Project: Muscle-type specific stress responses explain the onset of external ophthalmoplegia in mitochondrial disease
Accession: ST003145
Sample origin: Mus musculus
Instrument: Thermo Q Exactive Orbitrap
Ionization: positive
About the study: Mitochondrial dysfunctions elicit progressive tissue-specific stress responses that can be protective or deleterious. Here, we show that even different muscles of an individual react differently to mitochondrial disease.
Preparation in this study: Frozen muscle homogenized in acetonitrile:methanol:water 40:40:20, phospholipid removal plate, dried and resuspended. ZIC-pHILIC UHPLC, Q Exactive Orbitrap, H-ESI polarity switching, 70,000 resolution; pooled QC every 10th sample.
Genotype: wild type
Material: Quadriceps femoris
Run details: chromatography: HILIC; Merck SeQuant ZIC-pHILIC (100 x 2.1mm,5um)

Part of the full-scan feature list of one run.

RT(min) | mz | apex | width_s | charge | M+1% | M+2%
14.91 | 132.102 | 2.2e6 | 6 | 1 | 7 | -
14.93 | 114.066 | 2.4e6 | 8 | - | - | -
14.93 | 59.061 | 1.7e6 | 11 | - | - | -
14.93 | 123.594 | 8.4e5 | 11 | - | - | -
14.93 | 246.171 | 3.1e5 | 14 | - | - | -
14.93 | 229.155 | 2.9e5 | 14 | 1 | 14 | -
14.93 | 212.087 | 1.7e5 | 33 | - | - | -
14.95 | 84.081 | 6.9e5 | 6 | - | - | -
14.95 | 290.171 | 1.8e5 | 14 | - | - | -
14.99 | 58.065 | 2.3e5 | 19 | - | - | -
14.99 | 194.139 | 1.6e5 | 20 | - | - | -
15.01 | 247.179 | 3.8e5 | 13 | - | - | -
15.03 | 147.108 | 1.7e5 | 13 | - | - | -
15.03 | 246.198 | 9.1e4 | 7 | - | - | -
15.09 | 84.081 | 1.6e6 | 9 | 1 | 5 | -
15.09 | 358.201 | 1.2e6 | 13 | 1 | 15 | 4
15.09 | 61.040 | 1.0e6 | 13 | 1 | 2 | -
15.09 | 293.218 | 8.1e5 | 11 | 1 | 11 | -
15.09 | 203.223 | 7.1e5 | 12 | 1 | 10 | -
15.09 | 90.055 | 6.9e5 | 68 | - | - | -
15.09 | 102.091 | 3.5e5 | 14 | - | - | -
15.09 | 81.045 | 2.7e5 | 20 | - | - | -
15.09 | 212.105 | 1.6e5 | 52 | - | - | -
15.09 | 210.109 | 1.5e5 | 18 | - | - | -
15.09 | 168.069 | 1.3e5 | 13 | - | - | -
15.11 | 83.060 | 2.1e6 | 11 | - | - | -
15.11 | 104.071 | 1.9e6 | 9 | - | - | -
15.11 | 129.102 | 6.0e5 | 13 | 1 | 9 | -
15.11 | 136.022 | 4.4e5 | 70 | - | - | -
15.11 | 95.060 | 4.1e5 | 24 | - | - | -
15.11 | 169.095 | 3.8e5 | 18 | 1 | 9 | -
15.11 | 148.110 | 2.3e5 | 12 | - | - | -
15.11 | 90.091 | 2.3e5 | 20 | - | - | -
15.11 | 267.059 | 2.1e5 | 24 | 1 | 15 | 13
15.11 | 315.188 | 1.8e5 | 12 | 1 | 18 | -
15.11 | 347.229 | 1.7e5 | 18 | - | - | -
15.11 | 56.050 | 1.6e5 | 93 | - | - | -
15.11 | 128.071 | 1.6e5 | 21 | - | - | -
15.11 | 212.104 | 1.5e5 | 9 | - | - | -
15.11 | 100.112 | 1.5e5 | 11 | - | - | -
15.11 | 413.165 | 1.2e5 | 15 | 1 | 29 | -
15.11 | 144.066 | 1.1e5 | 415 | - | - | -
15.11 | 365.036 | 1.1e5 | 25 | - | - | -
15.11 | 251.135 | 1.0e5 | 13 | 1 | 25 | -
15.11 | 340.190 | 9.2e4 | 13 | - | - | -
15.13 | 300.690 | 5.2e5 | 17 | 2 | 34 | -
15.17 | 59.061 | 1.7e6 | 24 | - | - | -
15.17 | 60.056 | 2.5e5 | 21 | - | - | -
15.32 | 83.060 | 1.7e6 | 13 | - | - | -
15.32 | 104.071 | 1.6e6 | 14 | - | - | -
15.32 | 82.053 | 3.2e5 | 8 | - | - | -
15.42 | 214.091 | 1.6e6 | 38 | - | - | -
15.42 | 59.061 | 1.5e6 | 13 | - | - | -
15.42 | 203.007 | 1.1e6 | 12 | 1 | 11 | 13
15.42 | 123.040 | 9.5e5 | 69 | - | - | -
15.42 | 284.197 | 7.3e5 | 23 | - | - | -
15.42 | 257.153 | 6.0e5 | 203 | - | - | -
15.42 | 300.646 | 3.1e5 | 12 | 2 | 25 | -
15.42 | 218.984 | 2.9e5 | 13 | - | - | -
15.42 | 300.984 | 2.4e5 | 19 | - | - | -
15.42 | 212.085 | 2.4e5 | 15 | - | - | -
15.42 | 176.962 | 2.2e5 | 13 | - | - | -
15.42 | 291.640 | 1.7e5 | 15 | 2 | 27 | -
15.42 | 259.957 | 1.4e5 | 18 | - | - | -
15.42 | 213.094 | 1.4e5 | 14 | - | - | -
15.42 | 357.934 | 1.3e5 | 19 | - | - | -
15.42 | 414.884 | 1.3e5 | 19 | - | - | -
15.42 | 277.968 | 1.0e5 | 17 | - | - | -
15.42 | 199.181 | 9.6e4 | 14 | - | - | -
15.42 | 215.016 | 9.3e4 | 10 | - | - | -
15.50 | 83.060 | 1.5e6 | 10 | - | - | -
15.50 | 104.071 | 1.4e6 | 12 | - | - | -
15.54 | 193.134 | 1.6e5 | 28 | - | - | -
15.54 | 212.106 | 1.4e5 | 49 | - | - | -
15.58 | 70.065 | 2.0e5 | 14 | - | - | -
15.64 | 175.125 | 2.5e5 | 21 | - | - | -
15.64 | 175.058 | 1.0e5 | 18 | - | - | -
15.64 | 175.182 | 9.3e4 | 14 | - | - | -
15.66 | 175.111 | 3.3e5 | 15 | - | - | -
15.66 | 70.065 | 2.6e5 | 5 | - | - | -
15.68 | 59.061 | 1.7e6 | 7 | - | - | -
15.68 | 83.060 | 1.6e6 | 14 | - | - | -
15.68 | 104.071 | 1.3e6 | 7 | - | - | -
15.68 | 386.207 | 4.3e5 | 12 | 1 | 15 | -
15.68 | 82.053 | 3.4e5 | 83 | - | - | -
15.68 | 238.115 | 1.9e5 | 14 | 1 | 16 | 18
15.70 | 219.109 | 1.3e6 | 13 | 1 | 7 | -
15.70 | 158.093 | 1.0e6 | 13 | 1 | 7 | -
15.70 | 176.117 | 8.2e5 | 14 | 1 | 6 | -
15.70 | 130.098 | 3.7e5 | 14 | - | - | -
15.70 | 143.040 | 2.9e5 | 49 | 1 | 7 | -
15.70 | 197.101 | 1.8e5 | 15 | - | - | -
15.70 | 127.098 | 1.4e5 | 12 | - | - | -
15.70 | 203.223 | 1.4e5 | 11 | - | - | -
15.70 | 349.231 | 1.2e5 | 11 | - | - | -
15.86 | 59.061 | 1.5e6 | 20 | - | - | -
16.06 | 83.060 | 1.4e6 | 6 | - | - | -
16.06 | 104.071 | 1.4e6 | 31 | - | - | -
16.18 | 114.066 | 2.4e6 | 5 | - | - | -
16.18 | 83.060 | 1.3e6 | 8 | - | - | -
16.18 | 255.098 | 1.0e5 | 32 | - | - | -
16.20 | 59.061 | 1.5e6 | 8 | - | - | -
16.22 | 147.113 | 2.4e5 | 40 | - | - | -
16.22 | 189.135 | 1.4e5 | 16 | - | - | -
16.32 | 212.085 | 1.4e5 | 29 | - | - | -
16.34 | 104.071 | 1.7e6 | 23 | - | - | -
16.34 | 59.061 | 1.5e6 | 10 | - | - | -
16.34 | 83.060 | 1.4e6 | 22 | - | - | -
16.34 | 90.055 | 5.7e5 | 72 | - | - | -
16.34 | 137.046 | 4.0e5 | 37 | - | - | -
16.34 | 136.022 | 3.8e5 | 42 | - | - | -
16.36 | 72.081 | 4.3e5 | 153 | 1 | 5 | -
16.42 | 74.099 | 1.0e5 | 12 | - | - | -
16.50 | 212.106 | 1.2e5 | 23 | - | - | -
16.64 | 137.071 | 1.2e6 | 7 | - | - | -
16.66 | 104.071 | 1.7e6 | 10 | - | - | -
16.66 | 83.060 | 1.4e6 | 8 | - | - | -
16.66 | 123.040 | 1.2e6 | 158 | 1 | 12 | -
16.66 | 61.040 | 1.1e6 | 103 | - | - | -
16.66 | 136.022 | 4.2e5 | 24 | - | - | -
16.66 | 139.018 | 2.9e5 | 142 | - | - | -
16.66 | 69.045 | 2.8e5 | 509 | - | - | -
16.66 | 212.085 | 1.4e5 | 37 | - | - | -
16.68 | 90.055 | 5.8e5 | 86 | 1 | 3 | -
16.76 | 221.017 | 1.1e5 | 197 | - | - | -
16.78 | 137.071 | 1.5e6 | 18 | 1 | 8 | -
16.88 | 104.071 | 1.2e6 | 16 | - | - | -
16.88 | 83.060 | 1.0e6 | 13 | - | - | -
17.01 | 59.061 | 1.3e6 | 12 | - | - | -
17.13 | 59.061 | 1.4e6 | 7 | - | - | -
17.17 | 212.087 | 1.3e5 | 20 | - | - | -
17.19 | 104.071 | 1.8e6 | 12 | - | - | -
17.19 | 83.060 | 1.4e6 | 14 | - | - | -
17.19 | 139.123 | 5.1e5 | 93 | - | - | -
17.19 | 137.046 | 3.5e5 | 24 | - | - | -
17.19 | 164.067 | 3.4e5 | 429 | - | - | -
17.29 | 104.071 | 1.6e6 | 7 | - | - | -
17.29 | 59.061 | 1.4e6 | 10 | - | - | -
17.39 | 114.066 | 2.5e6 | 8 | - | - | -
17.39 | 104.071 | 1.4e6 | 7 | - | - | -
17.53 | 104.071 | 1.6e6 | 23 | - | - | -
17.53 | 83.060 | 1.3e6 | 18 | - | - | -
17.53 | 123.055 | 1.2e6 | 17 | - | - | -
17.67 | 59.061 | 1.4e6 | 19 | - | - | -
17.67 | 123.055 | 1.2e6 | 11 | - | - | -
17.67 | 112.087 | 6.4e5 | 8 | - | - | -
17.67 | 136.022 | 4.6e5 | 67 | - | - | -
17.67 | 137.046 | 3.8e5 | 28 | 1 | 8 | -
17.67 | 199.990 | 2.0e5 | 30 | - | - | -
17.77 | 166.046 | 1.5e5 | 115 | - | - | -
17.77 | 215.094 | 1.1e5 | 29 | - | - | -
17.79 | 112.087 | 5.1e5 | 52 | - | - | -
17.79 | 139.123 | 5.0e5 | 40 | - | - | -
17.87 | 104.071 | 1.3e6 | 13 | - | - | -
17.89 | 114.066 | 2.4e6 | 6 | - | - | -
17.97 | 97.991 | 1.9e5 | 372 | - | - | -
17.97 | 212.106 | 1.6e5 | 30 | - | - | -
17.97 | 175.990 | 1.3e5 | 161 | - | - | -
17.99 | 59.061 | 1.4e6 | 4 | - | - | -
18.01 | 123.055 | 1.0e6 | 16 | - | - | -
18.07 | 104.071 | 1.1e6 | 6 | - | - | -
18.07 | 83.060 | 7.6e5 | 6 | - | - | -
18.17 | 139.123 | 4.7e5 | 13 | - | - | -
18.17 | 136.022 | 4.2e5 | 19 | - | - | -
18.17 | 124.041 | 1.2e5 | 8 | - | - | -
18.29 | 104.071 | 1.5e6 | 12 | - | - | -
18.29 | 59.061 | 1.5e6 | 20 | - | - | -
18.29 | 61.040 | 1.1e6 | 35 | - | - | -
18.29 | 83.060 | 9.9e5 | 12 | - | - | -
18.29 | 75.100 | 5.1e5 | 293 | - | - | -
18.37 | 136.022 | 4.1e5 | 19 | - | - | -
18.45 | 104.071 | 1.3e6 | 17 | - | - | -
18.63 | 123.040 | 1.0e6 | 16 | 1 | 12 | -
18.63 | 212.106 | 1.2e5 | 29 | - | - | -
18.65 | 104.071 | 1.4e6 | 5 | - | - | -
18.65 | 83.060 | 8.9e5 | 5 | - | - | -
18.67 | 59.061 | 1.5e6 | 19 | - | - | -
18.99 | 118.086 | 2.4e6 | 13 | - | - | -
18.99 | 104.071 | 1.3e6 | 16 | - | - | -
18.99 | 83.060 | 1.0e6 | 20 | - | - | -
18.99 | 195.088 | 2.4e5 | 223 | - | - | -
18.99 | 198.001 | 2.1e5 | 18 | - | - | -
18.99 | 212.106 | 1.8e5 | 48 | - | - | -
18.99 | 124.041 | 1.4e5 | 18 | - | - | -
18.99 | 212.087 | 1.3e5 | 64 | - | - | -
18.99 | 201.030 | 1.1e5 | 12 | - | - | -
18.99 | 102.013 | 9.3e4 | 164 | - | - | -
19.15 | 118.086 | 2.5e6 | 8 | - | - | -
19.17 | 139.018 | 2.9e5 | 129 | - | - | -
19.17 | 141.051 | 2.6e5 | 243 | - | - | -
19.19 | 212.085 | 1.9e5 | 23 | - | - | -
19.23 | 118.086 | 2.5e6 | 16 | - | - | -
19.33 | 59.061 | 1.2e6 | 5 | - | - | -
19.57 | 59.061 | 1.3e6 | 18 | - | - | -
19.59 | 123.055 | 9.4e5 | 13 | - | - | -
19.61 | 118.086 | 2.2e6 | 12 | - | - | -
19.63 | 143.040 | 7.7e5 | 133 | - | - | -
19.63 | 139.123 | 5.4e5 | 86 | - | - | -
19.63 | 136.022 | 4.4e5 | 64 | - | - | -
19.63 | 137.046 | 3.0e5 | 182 | - | - | -
19.65 | 180.003 | 1.3e5 | 18 | - | - | -
19.73 | 118.086 | 2.6e6 | 24 | - | - | -
19.73 | 104.071 | 1.4e6 | 10 | - | - | -
19.73 | 119.040 | 5.4e5 | 156 | - | - | -
19.75 | 59.061 | 1.3e6 | 6 | - | - | -
19.75 | 124.041 | 1.2e5 | 7 | - | - | -
19.75 | 102.128 | 9.5e4 | 224 | - | - | -
19.75 | 120.024 | 9.2e4 | 129 | - | - | -
19.85 | 61.040 | 1.2e6 | 88 | - | - | -
19.95 | 212.106 | 1.5e5 | 36 | - | - | -
19.97 | 104.071 | 1.4e6 | 13 | - | - | -
19.99 | 136.022 | 4.2e5 | 13 | - | - | -
20.03 | 59.061 | 1.4e6 | 5 | - | - | -
20.03 | 212.103 | 1.4e5 | 18 | - | - | -
20.15 | 118.086 | 2.3e6 | 19 | - | - | -
20.15 | 104.071 | 1.2e6 | 13 | - | - | -
20.15 | 123.040 | 1.1e6 | 111 | - | - | -
20.15 | 143.040 | 7.1e5 | 30 | - | - | -
20.15 | 139.123 | 5.6e5 | 66 | - | - | -
20.15 | 125.038 | 1.8e5 | 328 | - | - | -
20.15 | 197.017 | 1.7e5 | 31 | - | - | -
20.15 | 231.116 | 1.2e5 | 151 | - | - | -
20.17 | 201.030 | 1.4e5 | 6 | - | - | -
20.25 | 141.051 | 2.6e5 | 43 | - | - | -
20.27 | 124.041 | 1.5e5 | 23 | - | - | -
20.33 | 104.071 | 1.2e6 | 12 | - | - | -
20.33 | 270.148 | 1.1e5 | 24 | - | - | -
20.35 | 82.014 | 1.2e5 | 319 | - | - | -
20.37 | 124.041 | 1.4e5 | 13 | - | - | -
20.39 | 118.086 | 2.2e6 | 21 | - | - | -
20.49 | 104.071 | 9.2e5 | 29 | - | - | -
20.49 | 223.064 | 1.2e5 | 15 | - | - | -
20.49 | 60.058 | 1.1e5 | 19 | - | - | -
20.51 | 203.223 | 1.9e5 | 25 | - | - | -
20.51 | 143.154 | 1.2e5 | 182 | - | - | -
20.53 | 428.276 | 1.1e5 | 21 | - | - | -
20.55 | 60.064 | 3.0e5 | 46 | - | - | -
20.57 | 279.159 | 4.3e5 | 14 | 1 | 20 | -
20.57 | 327.008 | 3.3e5 | 23 | 1 | 11 | 105
20.59 | 149.023 | 5.4e5 | 14 | 1 | 8 | -
20.59 | 391.284 | 2.2e5 | 19 | 1 | 31 | -
20.59 | 371.316 | 1.9e5 | 23 | 1 | 24 | -
20.59 | 350.327 | 1.4e5 | 15 | 1 | 25 | -
20.59 | 177.055 | 1.3e5 | 17 | - | - | -
20.59 | 436.342 | 1.2e5 | 17 | 1 | 32 | -
20.59 | 223.097 | 1.1e5 | 18 | - | - | -
20.59 | 163.075 | 1.0e5 | 19 | - | - | -
20.59 | 306.300 | 1.0e5 | 13 | - | - | -
20.59 | 331.002 | 9.9e4 | 22 | - | - | -
20.59 | 324.217 | 9.8e4 | 13 | - | - | -
20.59 | 388.342 | 9.5e4 | 16 | - | - | -
20.61 | 59.062 | 3.9e5 | 5 | - | - | -
20.63 | 115.123 | 2.9e5 | 24 | - | - | -
20.63 | 69.045 | 2.6e5 | 78 | - | - | -
20.63 | 111.092 | 1.7e5 | 25 | - | - | -
20.63 | 516.426 | 1.6e5 | 17 | 1 | 34 | -
20.63 | 60.058 | 9.1e4 | 10 | - | - | -
20.65 | 83.060 | 1.5e6 | 12 | - | - | -
20.65 | 544.457 | 1.5e5 | 14 | 1 | 34 | -
20.71 | 680.480 | 1.0e5 | 13 | 1 | 43 | -
20.77 | 113.107 | 3.0e5 | 20 | - | - | -
20.77 | 228.232 | 2.6e5 | 13 | 1 | 16 | -
20.77 | 256.264 | 2.6e5 | 10 | 1 | 19 | -
20.77 | 237.196 | 2.0e5 | 12 | - | - | -
20.77 | 164.930 | 2.0e5 | 22 | - | - | -
20.77 | 142.948 | 2.0e5 | 30 | - | - | -
20.77 | 146.980 | 1.9e5 | 64 | - | - | -
20.77 | 184.181 | 1.8e5 | 25 | - | - | -
20.77 | 419.315 | 1.6e5 | 25 | - | - | -
20.77 | 200.201 | 1.5e5 | 12 | - | - | -
20.77 | 225.196 | 1.5e5 | 11 | - | - | -
20.77 | 210.197 | 1.4e5 | 13 | - | - | -
20.77 | 212.212 | 1.3e5 | 20 | - | - | -
20.77 | 172.170 | 1.2e5 | 20 | - | - | -
20.77 | 366.373 | 1.2e5 | 11 | - | - | -
20.77 | 236.074 | 1.0e5 | 13 | - | - | -
20.77 | 247.180 | 9.9e4 | 11 | - | - | -
20.77 | 219.048 | 9.7e4 | 8 | - | - | -
20.77 | 238.180 | 9.7e4 | 16 | - | - | -
20.77 | 187.127 | 9.7e4 | 11 | - | - | -
20.77 | 220.170 | 9.5e4 | 12 | - | - | -
20.79 | 122.096 | 9.1e4 | 22 | - | - | -
20.85 | 83.060 | 2.5e6 | 14 | - | - | -
20.85 | 82.053 | 7.4e5 | 14 | - | - | -
20.85 | 198.185 | 2.7e5 | 18 | - | - | -
20.89 | 181.170 | 1.3e5 | 12 | - | - | -
20.93 | 158.097 | 1.1e5 | 20 | - | - | -
21.03 | 82.053 | 1.0e6 | 13 | - | - | -
21.07 | 202.180 | 1.0e6 | 42 | 1 | 12 | -
21.15 | 198.128 | 1.1e5 | 13 | - | - | -
21.19 | 83.060 | 2.4e6 | 6 | - | - | -
21.27 | 227.064 | 2.7e5 | 20 | 1 | 14 | -
21.31 | 114.066 | 2.4e6 | 14 | - | - | -
21.31 | 82.053 | 1.3e6 | 13 | - | - | -
21.31 | 104.071 | 9.6e5 | 31 | - | - | -
21.31 | 64.016 | 5.1e5 | 53 | - | - | -
21.35 | 139.988 | 2.0e5 | 13 | - | - | -
21.39 | 193.002 | 1.8e5 | 57 | - | - | -
21.39 | 178.986 | 1.1e5 | 65 | - | - | -
21.45 | 82.053 | 1.3e6 | 8 | - | - | -
21.57 | 83.060 | 1.9e6 | 6 | - | - | -
21.61 | 82.053 | 1.6e6 | 13 | - | - | -
21.61 | 104.071 | 9.9e5 | 18 | - | - | -
21.61 | 81.045 | 6.6e5 | 52 | - | - | -
21.83 | 128.954 | 4.6e5 | 82 | - | - | -
21.83 | 64.016 | 4.1e5 | 7 | - | - | -
21.92 | 82.053 | 1.5e6 | 12 | - | - | -
21.96 | 64.016 | 5.5e5 | 10 | - | - | -
22.02 | 114.066 | 2.3e6 | 17 | - | - | -
22.02 | 82.053 | 1.7e6 | 8 | - | - | -
22.02 | 104.071 | 8.9e5 | 17 | - | - | -
22.02 | 81.045 | 6.8e5 | 19 | - | - | -
22.16 | 59.061 | 2.4e6 | 18 | - | - | -
22.22 | 114.066 | 2.5e6 | 9 | - | - | -
22.22 | 104.071 | 8.9e5 | 12 | - | - | -
22.26 | 82.053 | 1.6e6 | 8 | - | - | -
22.36 | 114.066 | 2.3e6 | 6 | - | - | -
22.36 | 59.061 | 2.1e6 | 4 | - | - | -
22.36 | 82.053 | 1.7e6 | 11 | - | - | -
22.36 | 104.071 | 8.8e5 | 16 | - | - | -
22.36 | 81.045 | 7.6e5 | 25 | - | - | -
22.42 | 59.061 | 2.2e6 | 25 | - | - | -
22.48 | 114.066 | 2.4e6 | 5 | - | - | -
22.50 | 82.053 | 1.8e6 | 7 | - | - | -
22.56 | 59.061 | 2.2e6 | 5 | - | - | -
22.56 | 81.045 | 7.3e5 | 16 | - | - | -
22.56 | 64.016 | 6.8e5 | 21 | - | - | -
22.58 | 114.066 | 2.4e6 | 16 | - | - | -
22.58 | 82.053 | 1.8e6 | 5 | - | - | -
22.58 | 104.071 | 9.6e5 | 18 | - | - | -
22.74 | 74.071 | 3.9e5 | 48 | - | - | -
22.78 | 82.053 | 1.6e6 | 5 | - | - | -
22.82 | 64.016 | 6.8e5 | 17 | - | - | -
22.90 | 74.096 | 2.5e6 | 21 | - | - | -
22.90 | 104.071 | 8.5e5 | 15 | - | - | -
23.09 | 82.053 | 1.9e6 | 12 | - | - | -
23.09 | 59.061 | 1.8e6 | 14 | - | - | -
23.09 | 64.016 | 9.5e5 | 16 | - | - | -
23.09 | 81.045 | 7.4e5 | 29 | - | - | -
23.17 | 128.954 | 1.1e6 | 64 | - | - | -
23.23 | 82.053 | 1.6e6 | 4 | - | - | -
23.25 | 59.061 | 1.6e6 | 8 | - | - | -
23.25 | 104.071 | 9.3e5 | 8 | - | - | -
23.27 | 64.016 | 9.5e5 | 6 | - | - | -
23.37 | 82.053 | 1.8e6 | 21 | - | - | -
23.37 | 62.982 | 6.8e5 | 50 | - | - | -
23.39 | 104.071 | 9.7e5 | 8 | - | - | -
23.43 | 59.061 | 1.4e6 | 5 | - | - | -
23.49 | 64.016 | 1.1e6 | 15 | - | - | -
23.51 | 128.954 | 1.4e6 | 17 | - | - | -
23.65 | 128.953 | 1.4e6 | 8 | - | - | -
23.65 | 104.071 | 9.7e5 | 12 | - | - | -
23.69 | 82.053 | 1.5e6 | 13 | - | - | -
23.85 | 128.953 | 1.8e6 | 18 | - | - | -
23.91 | 82.053 | 1.7e6 | 6 | - | - | -
23.91 | 64.016 | 1.1e6 | 27 | - | - | -
23.91 | 62.982 | 9.3e5 | 27 | - | - | -
